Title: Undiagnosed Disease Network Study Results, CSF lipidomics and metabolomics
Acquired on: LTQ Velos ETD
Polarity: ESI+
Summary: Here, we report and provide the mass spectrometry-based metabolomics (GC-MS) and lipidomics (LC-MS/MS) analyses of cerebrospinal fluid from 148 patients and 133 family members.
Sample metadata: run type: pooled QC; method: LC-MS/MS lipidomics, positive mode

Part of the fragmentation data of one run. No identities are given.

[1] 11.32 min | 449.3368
449.3340   99.8 | 432.3063   59.7 | 431.3762   100.0 | 413.2554   34.2 | 390.4060   40.5 | 389.2666   86.7 | 349.1445   34.8 | 291.1128   38.3 | 290.1294   48.8 | 130.9224   63.8

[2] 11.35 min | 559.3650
542.3226   48.4 | 541.5599   100.0 | 540.3651   26.6 | 374.0692   84.1 | 373.1106   89.5 | 372.2319   53.8 | 226.1139   33.9 | 225.1009   60.2 | 224.1030   32.6 | 222.9865   30.0

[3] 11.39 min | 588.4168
571.4670   100.0 | 570.7902   48.4 | 569.8196   67.5 | 553.2493   29.2 | 552.1052   27.8 | 550.4494   35.1 | 531.1500   21.0 | 530.1940   68.4 | 528.3036   20.6 | 501.3312   74.6

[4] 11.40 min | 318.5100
300.3242   38.8 | 280.0321   20.7 | 259.0464   58.1 | 224.1747   27.1 | 222.7790   22.5 | 150.9049   71.4 | 150.1955   22.9 | 128.1284   30.0 | 116.1494   25.5 | 78.9355   100.0

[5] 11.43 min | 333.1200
277.0626   100.0

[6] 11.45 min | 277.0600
259.1961   40.8 | 249.2552   14.3 | 235.1566   57.5 | 219.0969   100.0 | 218.1807   56.9 | 217.2235   10.6 | 205.1037   7.7 | 203.1514   15.5 | 183.1902   7.3 | 133.0464   7.7

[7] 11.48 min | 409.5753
376.6844   45.9 | 348.6821   4.8 | 109.1043   100.0 | 108.1166   6.1

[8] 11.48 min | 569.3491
537.0773   5.7 | 501.3134   36.8 | 479.0154   4.8 | 445.2505   100.0 | 389.1879   68.4 | 280.8458   5.4 | 242.2389   4.9 | 142.1794   6.1 | 134.9375   5.1 | 95.0497   4.8

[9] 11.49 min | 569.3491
552.3676   4.7 | 551.3458   10.4 | 520.0811   9.1 | 511.3886   10.2 | 510.5464   9.6 | 509.4709   5.9 | 501.2239   100.0

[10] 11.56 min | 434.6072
134.1335   100.0

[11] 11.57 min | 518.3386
501.2382   100.0

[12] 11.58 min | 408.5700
375.6826   34.9 | 109.0775   100.0 | 108.1105   52.4

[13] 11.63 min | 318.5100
315.7148   33.8 | 300.2473   37.7 | 233.0073   33.6 | 205.2273   35.2 | 188.0842   52.4 | 182.2015   32.6 | 175.2282   100.0 | 128.1546   37.8 | 124.1497   67.7 | 96.1080   96.9

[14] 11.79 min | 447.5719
148.0498   18.2 | 147.0628   100.0 | 128.0333   12.2 | 105.1009   4.4 | 104.0849   9.8

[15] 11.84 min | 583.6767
575.4539   12.2 | 566.4738   22.8 | 565.4848   29.5 | 551.6213   34.1 | 548.3495   17.2 | 525.5977   100.0 | 524.7761   49.0 | 523.3574   12.1 | 493.5143   15.6 | 219.2015   13.9

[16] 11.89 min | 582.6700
565.3350   58.0 | 564.2859   20.4 | 547.2351   25.7 | 546.3024   23.4 | 544.6407   23.1 | 526.1335   19.9 | 525.1355   32.8 | 524.5182   100.0 | 522.2036   20.0 | 497.2088   21.4

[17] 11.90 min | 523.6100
505.6045   10.3 | 504.5966   7.8 | 224.1442   52.8 | 223.1379   23.9 | 207.1175   17.5 | 206.1111   100.0 | 205.1050   82.7 | 204.0982   11.9 | 164.1230   47.5 | 163.1168   42.6

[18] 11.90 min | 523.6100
505.5610   22.9 | 504.6042   18.4 | 491.5211   100.0 | 490.5604   31.1 | 463.5458   43.4 | 224.1179   42.3 | 223.1484   20.9 | 206.1052   19.8 | 205.1099   15.7 | 164.0988   4.3

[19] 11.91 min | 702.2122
429.0889   12.5 | 359.0282   16.6 | 355.0701   100.0 | 341.0173   43.1 | 299.0616   14.1 | 285.0090   18.6 | 281.0510   30.2 | 266.9993   18.2 | 223.0635   30.6 | 149.0449   8.7

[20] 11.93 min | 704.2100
669.0710   100.0 | 447.1149   66.8 | 446.1028   24.6 | 445.1001   26.4 | 431.0436   37.0 | 430.1121   13.8 | 373.0853   22.5 | 372.1138   13.9 | 371.1617   20.4 | 223.0290   16.0

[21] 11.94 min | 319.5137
301.3007   100.0 | 263.3023   7.5 | 249.2763   5.7 | 221.2417   12.5 | 205.2455   6.4 | 151.1655   7.5 | 137.1237   8.7 | 135.1593   9.6 | 121.1575   6.8 | 95.0866   13.6

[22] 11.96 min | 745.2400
728.7034   43.2 | 727.9283   100.0 | 726.9322   83.9 | 703.7767   38.3 | 689.5614   54.9 | 685.6091   44.1 | 617.4242   37.4 | 523.1176   50.2 | 492.4225   72.9 | 449.0261   67.0

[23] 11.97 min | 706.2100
671.0795   100.0 | 449.1207   31.7 | 448.0790   22.6 | 447.0743   42.7 | 446.1960   10.4 | 433.0391   20.5 | 432.1374   10.9 | 431.1363   21.9 | 373.0875   24.1 | 223.0988   10.2

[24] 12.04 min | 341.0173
326.0128   71.0 | 324.9802   100.0 | 323.1463   11.7 | 285.2946   11.8 | 267.2094   12.6 | 109.0688   4.3 | 81.1150   5.7

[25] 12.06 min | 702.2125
429.0894   13.5 | 359.0283   14.9 | 355.0697   100.0 | 341.0168   45.8 | 299.0621   13.7 | 285.0094   19.0 | 281.0509   25.8 | 266.9986   16.3 | 223.0633   25.1 | 149.0455   10.7

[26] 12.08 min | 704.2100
669.1600   100.0 | 668.5217   28.5 | 447.0695   91.8 | 446.0878   28.5 | 445.0879   30.2 | 431.0771   48.2 | 373.0550   43.0 | 372.0815   15.4 | 371.2489   26.1 | 357.1689   16.8

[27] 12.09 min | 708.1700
673.0900   100.0 | 449.0632   28.7 | 447.1641   24.8 | 433.1056   28.3

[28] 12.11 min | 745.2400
727.6978   96.9 | 709.3560   68.8 | 689.4061   71.5 | 687.2386   61.6 | 672.4797   61.3 | 667.6779   54.1 | 597.1004   57.5 | 529.4339   69.1 | 467.0798   68.8 | 449.1448   100.0

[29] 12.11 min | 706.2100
671.0045   100.0 | 449.1740   31.7 | 448.1939   16.8 | 447.0642   47.6 | 446.0738   12.3 | 433.0516   23.9 | 431.0846   16.7 | 375.0815   12.4 | 373.1419   30.8 | 357.0947   12.8

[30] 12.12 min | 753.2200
735.3951   97.4 | 734.3901   28.0 | 717.2429   41.1 | 708.9552   20.4 | 696.1538   20.7 | 695.1502   100.0 | 693.4510   46.3 | 692.5399   32.1 | 667.3531   28.1 | 445.3412   25.9
